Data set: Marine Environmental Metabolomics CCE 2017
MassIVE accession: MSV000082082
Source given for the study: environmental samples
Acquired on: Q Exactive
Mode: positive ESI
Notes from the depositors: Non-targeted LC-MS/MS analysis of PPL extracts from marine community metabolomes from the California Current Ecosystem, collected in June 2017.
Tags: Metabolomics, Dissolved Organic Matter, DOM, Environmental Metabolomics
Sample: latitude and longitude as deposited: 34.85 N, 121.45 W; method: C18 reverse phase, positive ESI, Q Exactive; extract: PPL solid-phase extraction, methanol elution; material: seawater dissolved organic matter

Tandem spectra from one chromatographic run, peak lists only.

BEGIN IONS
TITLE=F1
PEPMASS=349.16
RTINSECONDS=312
331.1552 100
331.1179 71
313.1435 66
303.1592 68
303.1230 65
285.1487 92
285.1127 50
281.1494 52
271.1333 52
267.1376 43
257.1539 43
257.1164 52
243.1381 52
243.1008 41
239.1433 34
229.1228 51
215.1068 45
211.1119 42
197.0961 34
187.1116 34
171.1169 42
157.1017 36
END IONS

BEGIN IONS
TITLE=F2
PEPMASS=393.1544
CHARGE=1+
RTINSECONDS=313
393.1542 100
375.1833 18
375.1447 50
357.1708 16
357.1341 30
347.1501 36
329.1753 17
329.1386 48
315.1226 13
311.1640 18
311.1275 22
301.1431 21
287.1277 22
285.1483 14
283.1326 27
269.1174 19
255.1375 16
255.1006 13
243.1378 15
241.1226 16
227.1067 13
215.1074 15
END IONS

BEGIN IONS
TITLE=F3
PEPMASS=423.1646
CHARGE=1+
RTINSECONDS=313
423.1612 100
405.1525 60
387.1407 53
377.1613 36
359.1495 58
345.1338 31
341.1762 21
341.1383 41
331.1544 23
327.1231 22
313.1429 30
299.1273 31
295.1318 29
285.1482 20
281.1168 23
271.1327 23
267.1380 20
253.1233 26
225.1279 21
209.1328 21
183.1168 20
135.0803 20
END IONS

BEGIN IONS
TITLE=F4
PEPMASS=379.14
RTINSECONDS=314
379.1374 100
361.1661 42
361.1281 34
343.1547 34
343.1181 17
333.1698 21
333.1338 25
315.1586 40
315.1224 34
301.1439 17
297.1479 30
287.1275 20
269.1529 22
269.1185 19
255.1385 22
241.1224 20
229.1228 18
227.1069 20
199.1117 20
183.1171 15
171.1171 19
157.1012 17
END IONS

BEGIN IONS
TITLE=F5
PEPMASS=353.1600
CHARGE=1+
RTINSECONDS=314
353.1607 87
335.1498 100
335.1121 32
317.1387 60
307.1538 41
307.1178 30
299.1274 26
289.1436 93
289.1079 33
275.1282 34
271.1328 52
261.1485 45
261.1111 32
257.1171 26
247.1340 27
243.1383 47
243.1017 27
229.1224 39
215.1070 37
187.1119 30
173.0965 28
159.1171 28
END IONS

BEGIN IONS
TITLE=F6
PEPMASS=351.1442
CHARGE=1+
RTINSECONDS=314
351.1433 100
333.1703 24
333.1335 40
315.1585 23
315.1223 23
305.1382 33
287.1638 22
287.1278 42
273.1126 16
269.1172 19
259.1330 28
245.1167 21
241.1228 22
231.1378 15
227.1072 18
217.1221 16
203.1067 19
199.1118 20
173.0960 15
171.1168 16
157.1015 16
150.0777 19
END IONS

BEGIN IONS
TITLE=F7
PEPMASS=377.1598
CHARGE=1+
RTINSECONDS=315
361.1660 96
361.1280 91
343.1549 78
343.1173 48
333.1700 54
333.1336 66
325.1438 37
315.1586 100
315.1223 67
301.1436 45
297.1479 62
297.1116 42
287.1642 38
287.1278 73
273.1124 37
269.1537 41
269.1171 46
255.1375 43
241.1221 52
227.1077 44
197.1325 36
171.1171 36
END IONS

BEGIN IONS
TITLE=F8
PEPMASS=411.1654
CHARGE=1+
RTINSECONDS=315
411.1652 100
393.1542 86
375.1417 79
365.1604 36
357.1333 32
351.1447 36
347.1496 96
333.1330 35
329.1381 73
315.1228 42
311.1277 39
305.1382 35
301.1426 49
287.1273 47
283.1326 39
273.1122 38
245.1178 32
241.1227 40
227.1081 38
203.1062 32
187.1117 33
159.0803 32
END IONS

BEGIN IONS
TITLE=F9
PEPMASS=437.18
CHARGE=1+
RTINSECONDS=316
419.1753 98
401.1602 94
391.1822 47
383.1488 36
373.1670 100
373.1218 39
359.1508 49
355.1547 78
345.1337 37
331.1544 44
327.1591 67
327.1225 39
313.1427 75
309.1483 52
299.1269 38
295.1324 41
271.1326 36
267.1379 36
253.1224 41
225.1292 42
157.1014 38
109.0650 41
END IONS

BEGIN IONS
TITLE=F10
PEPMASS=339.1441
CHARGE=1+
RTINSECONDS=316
339.1432 100
321.1332 80
303.1588 37
303.1224 53
293.1381 52
279.1230 30
275.1277 68
261.1119 33
257.1174 47
247.1324 43
233.1173 39
231.1382 29
229.1226 45
215.1071 43
205.1225 35
201.0912 27
191.1069 27
187.1119 35
173.0962 38
159.1171 28
145.1012 27
119.0858 28
END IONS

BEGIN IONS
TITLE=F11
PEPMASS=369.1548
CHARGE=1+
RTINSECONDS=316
351.1419 100
333.1327 90
323.1493 49
315.1216 38
305.1378 99
291.1225 44
287.1274 70
277.1430 41
273.1119 49
263.1270 37
259.1324 66
245.1170 61
241.1229 39
231.1374 34
231.1017 38
227.1069 39
217.1227 44
203.1070 42
199.1119 35
175.1120 38
173.0961 37
161.0962 35
END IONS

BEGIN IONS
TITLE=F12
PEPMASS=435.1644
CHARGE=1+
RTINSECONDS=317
435.1661 100
417.2081 14
417.1501 24
399.1395 14
389.1577 20
375.1465 10
371.1891 10
371.1482 31
357.1367 12
353.1775 11
353.1404 19
343.1561 12
329.1396 10
325.1451 18
311.1290 13
307.1337 11
283.1336 12
279.1389 10
267.1390 10
241.1236 10
211.1122 10
123.0810 10
END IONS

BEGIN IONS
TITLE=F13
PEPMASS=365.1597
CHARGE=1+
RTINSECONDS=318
365.1602 100
347.1501 70
347.1120 22
333.1416 21
329.1386 48
319.1546 50
305.1382 24
301.1432 61
301.1082 23
287.1283 24
283.1333 35
273.1488 27
259.1329 25
257.1544 21
255.1381 35
245.1167 21
241.1223 34
241.0962 21
231.1375 20
227.1065 24
213.1273 22
171.1170 26
END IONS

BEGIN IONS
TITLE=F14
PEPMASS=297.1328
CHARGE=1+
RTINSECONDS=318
297.1330 55
279.1240 59
261.1137 25
251.1276 75
233.1171 100
219.1013 27
215.1068 32
205.1226 55
191.1066 34
189.1279 18
187.1118 25
177.0910 17
173.0960 24
159.1170 20
145.1011 18
137.0598 18
133.1016 17
109.1014 20
109.0649 17
107.0857 21
95.0858 16
83.0494 19
END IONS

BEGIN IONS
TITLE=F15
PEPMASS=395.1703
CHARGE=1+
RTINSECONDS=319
395.1695 100
377.1600 69
377.1219 25
359.1492 58
349.1657 36
349.1279 25
341.1387 26
335.1492 22
331.1539 75
331.1174 27
317.1385 31
313.1427 44
303.1585 30
299.1275 25
295.1326 22
285.1481 33
285.1120 27
271.1325 32
243.1377 22
229.1225 28
225.1275 22
203.1067 22
END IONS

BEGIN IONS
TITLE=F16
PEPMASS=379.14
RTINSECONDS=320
379.1369 100
361.1656 48
361.1278 37
343.1549 36
333.1701 30
333.1332 34
315.1586 49
315.1227 33
301.1431 19
297.1479 31
287.1637 18
287.1277 25
273.1135 18
269.1532 25
269.1175 20
255.1384 25
241.1225 22
229.1220 20
227.1071 19
199.1116 17
187.1116 18
99.0442 17
END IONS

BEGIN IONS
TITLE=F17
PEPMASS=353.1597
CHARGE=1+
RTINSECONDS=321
353.1595 100
335.1489 97
335.1104 27
317.1382 71
307.1535 47
299.1269 27
289.1431 97
289.1071 30
275.1280 39
271.1327 57
261.1477 33
261.1114 27
247.1326 34
243.1381 61
229.1224 47
215.1066 36
203.1065 26
201.1275 28
201.0912 27
187.1120 34
173.0959 28
145.1014 28
END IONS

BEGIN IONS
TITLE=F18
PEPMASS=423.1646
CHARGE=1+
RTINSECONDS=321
423.1606 100
405.1497 54
387.1894 20
387.1396 35
377.1607 33
363.1440 19
359.1872 23
359.1491 48
345.1344 21
341.1760 24
341.1389 37
331.1546 26
313.1433 27
299.1638 21
299.1278 27
295.1325 22
271.1327 24
253.1224 23
225.1276 19
215.1079 19
199.1120 20
109.0650 19
END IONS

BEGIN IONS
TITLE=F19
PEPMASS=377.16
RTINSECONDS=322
377.1597 100
359.1881 13
359.1496 40
359.1148 14
341.1392 21
331.1543 35
317.1391 13
313.1432 33
299.1285 13
295.1329 14
285.1483 25
271.1329 19
267.1380 17
257.1170 14
253.1226 14
243.1383 12
229.1222 13
225.1280 15
215.1062 13
211.1117 15
157.1015 12
105.0700 13
END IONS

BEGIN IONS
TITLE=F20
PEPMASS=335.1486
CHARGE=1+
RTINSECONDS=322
335.1492 100
317.1763 26
317.1390 62
299.1280 25
289.1437 45
275.1288 18
271.1689 20
271.1332 51
257.1169 19
243.1381 38
229.1223 34
225.1279 20
215.1068 18
211.1119 24
201.1276 22
187.1120 18
183.1175 18
173.0959 19
171.1172 23
157.1013 19
145.1015 22
119.0858 18
END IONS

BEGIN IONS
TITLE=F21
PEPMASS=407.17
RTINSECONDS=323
407.1696 100
389.1609 50
389.1215 16
371.1483 32
361.1661 30
361.1280 16
347.1516 16
343.1546 41
343.1172 14
329.1378 19
325.1433 30
315.1587 21
315.1221 16
301.1430 25
297.1478 25
287.1273 15
283.1326 25
269.1169 14
255.1379 20
241.1227 20
227.1076 16
157.1011 14
END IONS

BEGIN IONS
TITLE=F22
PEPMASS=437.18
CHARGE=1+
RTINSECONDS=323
419.1769 100
419.1305 47
401.1627 81
391.1818 41
373.1664 94
359.1502 43
355.1545 83
345.1709 41
331.1544 41
327.1589 62
313.1425 50
309.1478 36
299.1273 38
295.1323 38
285.1481 41
267.1385 42
257.1169 40
253.1222 38
227.1071 37
199.1117 37
173.0965 41
109.0645 36
END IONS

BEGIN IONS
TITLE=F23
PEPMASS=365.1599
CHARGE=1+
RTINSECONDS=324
365.1601 100
347.1499 71
329.1758 22
329.1385 46
319.1548 56
319.1176 21
305.1385 22
301.1435 66
287.1278 27
283.1331 36
273.1487 28
259.1330 28
255.1378 36
241.1222 30
227.1072 24
217.1225 21
213.1278 28
199.1121 21
187.1120 20
173.0961 19
171.1167 25
157.1014 22
END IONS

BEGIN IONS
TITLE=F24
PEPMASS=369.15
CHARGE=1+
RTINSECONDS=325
369.1499 100
351.1426 57
333.1302 51
323.1465 29
305.1354 61
291.1202 29
287.1254 51
277.1410 26
273.1101 27
263.1271 22
259.1327 43
245.1175 34
241.1231 30
231.1380 28
231.1016 26
227.1067 22
217.1219 27
203.1067 30
199.1122 22
175.1118 21
173.0965 26
119.0858 24
END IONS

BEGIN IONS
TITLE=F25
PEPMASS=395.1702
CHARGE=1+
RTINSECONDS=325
395.1698 100
377.1607 77
377.1216 33
359.1492 69
349.1656 43
341.1389 28
331.1541 72
331.1175 29
317.1389 22
313.1427 58
303.1586 25
299.1275 28
295.1315 22
289.1435 29
285.1483 47
285.1124 23
271.1326 37
257.1175 30
243.1379 30
243.1027 23
229.1224 30
215.1070 26
END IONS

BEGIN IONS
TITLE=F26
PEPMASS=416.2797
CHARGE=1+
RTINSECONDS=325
416.2844 100
399.1673 2
398.2704 31
384.2169 3
381.1531 5
380.2607 4
363.1441 4
353.1585 3
345.1345 2
335.1490 4
321.1334 3
317.1387 2
303.1230 2
274.2167 16
190.1593 16
188.1437 2
178.1591 4
177.1515 4
162.1284 3
138.1282 4
109.1013 2
107.0858 2
END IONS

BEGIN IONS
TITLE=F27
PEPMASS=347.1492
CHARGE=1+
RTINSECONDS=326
347.1497 100
329.1768 14
329.1391 32
311.1283 10
301.1436 40
283.1686 11
283.1329 23
273.1489 13
255.1380 21
241.1222 17
237.1281 11
227.1433 14
227.1075 12
213.1272 12
199.1123 11
185.1325 11
185.0959 13
171.1167 11
159.1169 15
157.1013 14
145.1015 10
119.0857 12
END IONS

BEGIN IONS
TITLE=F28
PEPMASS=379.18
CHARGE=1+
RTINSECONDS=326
379.1769 100
361.1663 68
361.1282 67
343.1552 53
343.1178 29
333.1711 39
333.1335 46
315.1588 60
315.1226 53
301.1437 32
297.1481 48
287.1643 26
287.1285 38
283.1331 28
273.1475 26
273.1144 26
269.1539 35
269.1176 32
255.1377 39
241.1230 32
227.1075 28
213.1275 25
END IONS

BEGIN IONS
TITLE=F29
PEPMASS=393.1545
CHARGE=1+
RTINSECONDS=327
393.1534 100
375.1828 13
375.1446 34
357.1719 14
357.1335 17
347.1504 19
333.1341 11
329.1752 14
329.1386 30
315.1228 14
311.1638 13
311.1271 17
301.1436 21
287.1280 14
283.1328 19
269.1181 14
255.1382 15
241.1228 14
227.1074 12
199.1117 10
157.1015 11
109.0649 10
END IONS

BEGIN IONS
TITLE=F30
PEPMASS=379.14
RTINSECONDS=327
379.1375 100
361.1663 47
361.1277 32
343.1551 34
343.1180 18
333.1706 25
333.1332 25
325.1435 17
315.1589 41
315.1226 29
301.1440 19
297.1487 31
287.1641 16
287.1280 25
273.1472 19
269.1536 25
269.1176 20
255.1385 24
241.1224 21
229.1226 16
173.0964 16
171.1170 20
END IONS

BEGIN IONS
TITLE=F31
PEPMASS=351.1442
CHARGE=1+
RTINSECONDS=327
351.1436 100
333.1707 32
333.1334 60
315.1589 31
315.1224 31
305.1380 42
291.1231 18
287.1638 30
287.1277 47
269.1532 20
269.1173 24
259.1332 31
245.1171 30
241.1227 27
231.1382 20
227.1075 24
217.1223 19
213.1277 25
203.1067 20
199.1117 26
173.0965 19
171.1170 25
END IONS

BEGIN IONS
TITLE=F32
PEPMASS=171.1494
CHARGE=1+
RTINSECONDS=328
171.1493 100
89.0710 76
83.0857 12
END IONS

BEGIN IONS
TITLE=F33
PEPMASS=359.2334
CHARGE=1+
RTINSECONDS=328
359.2341 100
341.1398 5
251.1400 5
205.1340 65
196.1334 9
178.1227 7
176.1072 13
164.1072 17
161.0964 22
160.1122 6
149.0963 24
146.0965 7
135.0806 17
133.1014 20
122.0966 13
121.1014 6
119.0857 5
107.0857 14
105.0701 6
93.0699 7
91.0542 5
85.0398 9
END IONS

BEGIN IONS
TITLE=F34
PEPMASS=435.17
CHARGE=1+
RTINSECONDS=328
435.1643 100
417.1990 9
417.1490 24
399.1879 14
399.1453 12
389.1589 16
371.1940 11
371.1476 21
357.1342 13
353.1758 13
353.1384 13
325.1436 13
311.1277 13
283.1338 14
225.1277 9
211.1129 10
199.1122 10
121.0650 9
119.0858 9
109.0649 9
107.0857 9
105.0702 10
END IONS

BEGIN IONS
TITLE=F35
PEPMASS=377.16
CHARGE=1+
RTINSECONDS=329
377.1597 100
359.1882 14
359.1499 42
359.1162 13
341.1763 13
341.1391 25
331.1545 34
317.1395 12
313.1435 39
295.1325 14
285.1485 23
271.1333 18
269.1537 14
267.1386 16
253.1221 12
243.1383 16
239.1438 13
225.1272 14
211.1129 13
173.0971 12
171.1173 13
157.1015 13
END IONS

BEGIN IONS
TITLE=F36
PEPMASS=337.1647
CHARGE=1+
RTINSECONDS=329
337.1646 100
319.1546 63
319.1176 38
301.1431 47
291.1591 32
291.1226 35
273.1485 55
273.1125 33
259.1323 25
255.1382 31
245.1530 26
245.1168 33
231.1384 34
227.1074 20
217.1224 26
213.1270 22
203.1069 27
185.1324 23
173.0962 22
171.1170 21
159.1172 21
157.1013 21
END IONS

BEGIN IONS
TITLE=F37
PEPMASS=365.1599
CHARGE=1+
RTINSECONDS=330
365.1602 100
347.1885 22
347.1505 63
329.1755 18
329.1390 42
319.1547 44
305.1387 23
301.1435 68
287.1280 22
283.1328 33
273.1489 27
259.1329 28
255.1382 29
241.1227 28
231.1383 22
229.1232 19
213.1282 24
203.1072 19
199.1117 21
187.1120 19
171.1168 19
157.1011 18
END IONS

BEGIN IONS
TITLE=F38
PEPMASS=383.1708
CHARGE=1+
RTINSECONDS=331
383.1711 44
365.1613 89
365.1164 37
347.1494 100
337.1651 36
329.1387 56
319.1545 90
319.1175 43
305.1391 41
301.1433 84
287.1278 52
273.1488 60
273.1119 36
259.1328 52
255.1387 40
245.1172 42
241.1232 47
231.1025 37
217.1223 41
213.1277 39
189.0912 46
173.0967 38
END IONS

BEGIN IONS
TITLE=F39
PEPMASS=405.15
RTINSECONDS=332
405.1538 100
387.1895 15
387.1392 19
369.1715 9
369.1313 8
359.1880 10
359.1486 15
341.1772 11
341.1395 14
327.1228 7
323.1647 9
313.1435 12
299.1281 10
295.1691 8
295.1330 9
281.1515 8
281.1177 7
269.1539 7
253.1229 8
225.1282 8
211.1133 7
172.1335 11
END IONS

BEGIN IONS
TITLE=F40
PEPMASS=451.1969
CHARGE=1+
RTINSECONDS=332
447.3494 57
433.2709 46
433.1995 100
433.1466 85
415.1807 92
415.1356 49
405.1481 50
387.1852 74
387.1386 75
369.1719 81
369.1331 59
341.1394 49
327.1234 49
295.1322 50
281.1532 47
229.1224 44
173.0967 45
159.0806 48
157.1015 48
119.0860 50
109.0651 52
107.0857 49
END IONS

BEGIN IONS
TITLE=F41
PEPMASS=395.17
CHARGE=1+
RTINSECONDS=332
395.1702 100
377.1603 89
359.1492 77
349.1654 49
341.1388 29
331.1543 77
317.1386 40
313.1428 59
303.1589 38
299.1278 32
285.1485 51
271.1328 44
267.1378 28
257.1535 31
257.1178 27
243.1382 38
229.1226 33
225.1280 31
215.1074 32
173.0961 26
171.1171 28
157.1015 26
END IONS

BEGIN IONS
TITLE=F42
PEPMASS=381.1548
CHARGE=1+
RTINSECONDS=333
381.1537 100
363.2649 52
363.1820 40
363.1444 82
345.1708 40
345.1338 58
335.1494 50
327.1224 27
317.1750 32
317.1386 73
303.1227 37
299.1642 34
299.1277 54
289.1436 45
285.1123 32
275.1281 34
271.1330 45
257.1545 28
257.1174 38
243.1386 35
229.1227 42
211.1124 28
END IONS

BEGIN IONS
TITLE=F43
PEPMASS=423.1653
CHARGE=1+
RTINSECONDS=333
423.1608 100
405.1928 16
405.1486 39
387.1876 22
387.1378 29
377.1569 22
359.1853 18
359.1470 45
345.1322 18
341.1731 22
341.1393 28
331.1526 18
317.1368 16
313.1414 25
299.1256 22
285.1468 19
271.1318 18
253.1239 15
225.1280 17
173.0966 16
171.1174 15
107.0857 15
END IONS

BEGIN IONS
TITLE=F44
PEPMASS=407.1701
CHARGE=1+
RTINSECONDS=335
407.1705 100
389.2004 15
389.1595 50
371.1481 36
361.1651 19
361.1260 17
343.1548 35
329.1386 19
325.1438 29
315.1590 22
315.1227 14
301.1439 20
297.1484 28
283.1333 25
279.1378 15
269.1541 15
255.1385 26
241.1224 15
171.1169 13
159.0803 14
119.0858 15
109.0650 14
END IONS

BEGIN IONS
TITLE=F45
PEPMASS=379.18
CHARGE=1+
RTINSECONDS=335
379.1765 100
361.1660 62
361.1276 40
343.1549 47
333.1704 31
333.1334 33
315.1591 58
315.1228 37
301.1432 26
297.1481 35
287.1642 22
287.1282 30
273.1448 21
269.1539 28
269.1170 22
255.1382 26
241.1225 28
227.1074 26
225.1286 21
199.1120 20
157.1013 24
123.0808 23
END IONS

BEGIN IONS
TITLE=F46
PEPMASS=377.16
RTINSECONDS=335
377.1599 100
359.1877 12
359.1501 34
341.1768 10
341.1389 22
331.1552 24
317.1400 11
313.1433 31
299.1283 12
295.1330 13
285.1490 18
271.1333 15
267.1384 18
257.1526 10
253.1229 13
243.1389 10
225.1285 11
197.1323 11
187.1118 10
185.0966 10
173.0968 10
135.0807 10
END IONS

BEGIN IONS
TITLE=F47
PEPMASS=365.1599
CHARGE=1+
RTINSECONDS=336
365.1597 100
347.1503 58
329.1756 23
329.1386 41
319.1550 39
301.1433 54
287.1285 23
283.1334 34
273.1487 32
259.1326 28
257.1544 18
255.1378 31
241.1227 32
227.1431 20
227.1072 21
213.1276 25
199.1116 18
187.1120 19
185.1331 18
159.1172 20
157.1016 22
107.0855 18
END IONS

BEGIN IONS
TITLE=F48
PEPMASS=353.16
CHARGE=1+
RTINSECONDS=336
353.1595 94
335.1490 100
317.1388 80
307.1536 54
293.1385 27
289.1433 88
275.1281 40
271.1329 60
261.1481 37
247.1332 37
245.1538 27
243.1385 45
233.1178 29
229.1225 49
215.1075 34
201.1279 37
187.1125 33
173.0962 34
161.0962 28
157.1017 27
145.1015 29
119.0858 34
END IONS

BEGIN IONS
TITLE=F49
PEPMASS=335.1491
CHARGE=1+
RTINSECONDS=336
335.1490 100
317.1764 23
317.1391 51
299.1642 13
299.1284 17
289.1439 37
275.1285 13
271.1693 17
271.1331 39
257.1172 17
253.1230 13
243.1381 27
229.1224 23
225.1272 14
215.1071 16
201.1275 13
201.0913 12
187.1118 15
183.1174 13
157.1015 14
119.0857 13
81.0701 22
END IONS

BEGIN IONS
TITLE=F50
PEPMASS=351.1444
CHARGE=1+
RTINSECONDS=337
351.1432 100
333.1703 41
333.1335 68
315.1592 35
315.1224 27
305.1381 43
289.1435 32
287.1639 39
287.1279 56
269.1534 25
269.1174 22
259.1335 33
247.1314 20
245.1168 29
243.1384 22
241.1226 26
227.1072 27
213.1276 21
199.1124 24
187.1122 21
171.1172 27
157.1014 22
END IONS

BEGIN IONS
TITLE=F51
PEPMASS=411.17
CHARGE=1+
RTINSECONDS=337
393.1532 100
375.1855 45
375.1423 80
367.2961 71
365.1615 43
347.1498 87
333.1336 46
331.1546 44
329.1762 52
329.1387 75
315.1224 43
305.1386 50
301.1433 55
287.1283 66
283.1331 49
255.1387 43
241.1234 45
231.1708 75
227.1077 48
214.1442 70
199.1124 43
189.0909 42
END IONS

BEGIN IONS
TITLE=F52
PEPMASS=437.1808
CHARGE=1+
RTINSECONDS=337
437.1867 100
419.1703 53
401.1601 41
391.1798 41
383.1480 25
373.1653 54
359.1492 29
355.1542 39
327.1593 27
313.1435 36
309.1480 26
299.1277 25
295.1321 23
281.1534 21
271.1329 21
267.1382 25
229.1223 21
215.1070 27
159.0800 20
157.1015 28
147.0809 21
109.0651 23
END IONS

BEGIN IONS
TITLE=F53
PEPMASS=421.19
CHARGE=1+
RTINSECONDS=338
421.1885 100
403.1807 50
403.1378 22
385.1664 35
375.1868 21
375.1377 18
357.1709 35
357.1334 20
343.1562 20
339.1601 29
329.1386 23
325.1438 20
315.1602 17
311.1645 20
297.1487 23
283.1335 19
255.1384 19
211.1126 17
175.0757 16
161.0966 18
119.0857 17
107.0855 19
END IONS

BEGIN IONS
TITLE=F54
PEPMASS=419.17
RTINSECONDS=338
419.1703 100
401.1589 27
383.1933 10
383.1478 12
373.1664 20
355.1924 10
355.1539 17
341.1392 8
337.1432 14
327.1594 12
313.1432 11
309.1479 14
295.1320 12
291.1366 9
281.1528 9
267.1379 8
253.1225 11
225.1279 8
135.0806 9
119.0856 8
109.0650 9
93.0701 8
END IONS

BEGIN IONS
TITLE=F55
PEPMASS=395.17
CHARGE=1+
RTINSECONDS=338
395.1695 100
377.1607 78
359.1501 78
349.1657 36
341.1392 23
335.1496 25
331.1545 72
317.1389 36
313.1429 50
303.1588 27
299.1278 26
289.1435 26
285.1484 45
271.1335 32
257.1547 22
257.1183 28
243.1387 25
229.1219 24
211.1132 22
187.1120 22
173.0970 22
119.0857 23
END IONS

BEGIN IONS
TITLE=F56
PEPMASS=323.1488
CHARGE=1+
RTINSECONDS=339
323.1479 100
305.1748 34
305.1382 76
287.1630 23
287.1274 45
277.1435 49
259.1330 60
245.1170 34
241.1229 28
231.1380 40
217.1227 46
213.1275 30
203.1064 27
199.1119 25
189.1275 23
175.1120 24
171.1170 28
159.1169 23
157.1014 29
145.1015 22
133.1013 24
119.0857 24
END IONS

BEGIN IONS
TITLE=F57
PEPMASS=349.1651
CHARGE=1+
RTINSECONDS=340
349.1650 100
331.1540 63
331.1178 24
313.1429 40
303.1590 45
303.1224 28
289.1438 17
285.1483 59
285.1126 19
271.1331 21
267.1377 19
257.1539 30
257.1163 21
243.1382 33
243.1019 18
239.1429 19
229.1220 23
225.1277 18
215.1072 20
211.1123 20
197.1329 18
157.1014 18
END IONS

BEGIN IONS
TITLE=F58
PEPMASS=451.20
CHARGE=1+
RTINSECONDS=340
451.2041 100
447.3450 55
433.1987 74
433.1475 88
415.1782 70
405.1917 42
405.1536 43
387.1871 67
387.1383 71
369.1718 69
369.1317 43
351.1591 45
341.1741 49
341.1365 55
309.1485 49
295.1324 40
255.1383 40
187.1116 44
173.0960 41
135.0805 41
109.0650 48
83.0494 40
END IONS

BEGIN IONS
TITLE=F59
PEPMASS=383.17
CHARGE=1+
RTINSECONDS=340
383.1708 54
365.1611 93
347.1493 94
337.1655 37
329.1382 44
319.1541 100
305.1378 45
301.1430 82
287.1275 67
273.1486 47
259.1329 48
255.1378 36
245.1172 50
241.1233 36
231.1381 45
203.1071 35
199.1120 35
189.0912 38
173.0966 34
171.1170 34
133.1011 37
107.0855 37
END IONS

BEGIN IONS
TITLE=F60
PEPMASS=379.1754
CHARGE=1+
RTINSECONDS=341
379.1757 100
361.1659 66
361.1275 32
343.1548 47
333.1703 32
333.1335 31
325.1437 22
319.1555 22
315.1590 55
315.1223 31
301.1432 30
297.1483 33
287.1642 25
287.1281 26
273.1466 25
273.1147 21
269.1529 29
269.1219 19
255.1384 25
241.1233 28
215.1066 20
199.1123 19
END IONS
